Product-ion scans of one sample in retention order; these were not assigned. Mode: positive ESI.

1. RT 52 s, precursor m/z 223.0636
209.0135 : 100
147.0121 : 17
123.0815 : 16
96.9621 : 18
91.0581 : 25
90.0670 : 15

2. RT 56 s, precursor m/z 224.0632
209.0133 : 100
207.0348 : 51
190.1972 : 39
170.0835 : 43
113.1171 : 45
54.9812 : 39

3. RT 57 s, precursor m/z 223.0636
212.8763 : 19
209.0135 : 100
186.8422 : 17
135.0800 : 17
53.0790 : 15
51.9663 : 15

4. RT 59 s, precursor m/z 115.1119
96.9958 : 11
95.0165 : 9
91.0577 : 100
90.9484 : 10
70.0641 : 5

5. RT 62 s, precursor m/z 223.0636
209.0132 : 100
181.9440 : 61
155.9066 : 67
152.0827 : 66
108.0738 : 62

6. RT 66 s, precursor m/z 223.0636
209.0130 : 100
183.8439 : 38
139.1681 : 40
78.0035 : 41
57.0280 : 38

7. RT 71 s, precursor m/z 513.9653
430.2050 : 55
409.1760 : 58
361.0835 : 54
290.2068 : 57
203.8551 : 55
167.9489 : 100
150.8498 : 55
85.8783 : 56

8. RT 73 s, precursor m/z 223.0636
209.0137 : 85
175.2569 : 22
173.5256 : 100
161.3177 : 18
137.2797 : 25
135.2673 : 23
106.1047 : 22
95.4140 : 19
73.7664 : 21
53.5595 : 21

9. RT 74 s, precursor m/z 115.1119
108.9592 : 5
96.9961 : 8
95.0167 : 10
93.0376 : 5
91.0583 : 100
90.9484 : 18
81.0010 : 6
59.9648 : 4
59.0251 : 5

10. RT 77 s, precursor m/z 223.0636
209.0133 : 100
111.9635 : 24
75.9616 : 20
50.9702 : 18

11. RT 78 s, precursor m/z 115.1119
108.9591 : 6
108.9549 : 5
107.1321 : 6
96.9959 : 19
95.0167 : 8
93.0371 : 5
91.0583 : 100
90.9483 : 11
81.0008 : 5

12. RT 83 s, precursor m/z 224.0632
209.0136 : 100
186.8367 : 49
55.9224 : 45
50.9298 : 47

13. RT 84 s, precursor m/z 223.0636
141.0579 : 62
91.0581 : 100
86.9395 : 60
55.0000 : 59

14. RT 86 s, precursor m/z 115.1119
108.9591 : 10
96.9960 : 17
92.0578 : 6
91.0583 : 100
90.9483 : 16
81.0010 : 8
72.0432 : 4

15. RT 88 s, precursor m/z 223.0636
209.0136 : 51
189.1737 : 12
173.5247 : 100
138.4876 : 12
130.5749 : 14
126.6783 : 13
104.8403 : 12
83.2848 : 12
77.6267 : 11
67.0890 : 13

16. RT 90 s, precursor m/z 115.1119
96.9961 : 20
95.0168 : 23
93.0377 : 7
92.0577 : 7
91.0582 : 100
90.9486 : 27
81.0008 : 9
58.9891 : 5
52.0587 : 4

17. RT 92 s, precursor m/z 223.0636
220.9470 : 24
209.0136 : 100
192.9653 : 20
162.9575 : 20
105.1125 : 21
105.0104 : 18
59.0389 : 19

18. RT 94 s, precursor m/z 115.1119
108.9590 : 10
97.0659 : 5
96.9960 : 20
96.1257 : 5
95.0167 : 11
93.0371 : 8
92.0577 : 7
91.0576 : 100
90.9486 : 26
88.0017 : 5
81.0008 : 6
57.9344 : 6

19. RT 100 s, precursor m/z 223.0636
209.0118 : 100
181.8692 : 12
131.8956 : 13
59.9694 : 11

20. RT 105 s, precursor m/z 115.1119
96.9961 : 22
95.0167 : 10
91.0583 : 100
90.9486 : 19
81.0010 : 11
80.9983 : 5

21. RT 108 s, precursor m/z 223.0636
209.0136 : 100
170.9569 : 15
161.0225 : 19
129.0635 : 20
116.9179 : 17
112.0189 : 18

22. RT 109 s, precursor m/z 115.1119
108.9594 : 6
96.9960 : 25
96.9927 : 5
95.0166 : 9
91.0582 : 100
90.9483 : 19
81.0009 : 7

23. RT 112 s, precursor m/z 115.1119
108.9593 : 4
96.9958 : 11
95.0167 : 10
91.0577 : 100
90.9484 : 10
81.0010 : 6
64.0300 : 5
53.9727 : 5

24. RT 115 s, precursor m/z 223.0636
219.3962 : 16
209.0135 : 90
173.5213 : 100
142.1702 : 17
113.7219 : 19
109.9110 : 17
81.2078 : 20
62.2169 : 16
61.3687 : 17
59.7160 : 15
59.2925 : 15
59.2614 : 15
51.1730 : 18

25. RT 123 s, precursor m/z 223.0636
209.0134 : 100
181.1790 : 16
93.9228 : 16
82.9784 : 16
76.9251 : 14
52.0095 : 15

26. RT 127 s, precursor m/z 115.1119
108.9592 : 8
96.9960 : 17
95.0167 : 20
92.0581 : 4
91.0577 : 100
90.9485 : 20
81.0009 : 9
55.0342 : 4

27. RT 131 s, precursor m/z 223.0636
209.0134 : 100
209.0033 : 19
146.9066 : 20
91.0581 : 23

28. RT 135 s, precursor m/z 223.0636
209.0121 : 100
173.5218 : 70
113.1869 : 13
102.8154 : 13
99.9604 : 15
95.7607 : 15
91.5120 : 15
83.6203 : 15
77.2981 : 15
68.7922 : 15
56.8605 : 16

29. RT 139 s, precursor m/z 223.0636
209.0117 : 100
91.0581 : 31
55.9735 : 16
52.0732 : 13

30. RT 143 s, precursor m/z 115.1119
108.9591 : 6
96.9960 : 17
95.0167 : 5
91.0583 : 100
90.9485 : 19
81.0009 : 10

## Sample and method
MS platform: Thermo Fusion
Run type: standard
Material: metabolite standards
Project: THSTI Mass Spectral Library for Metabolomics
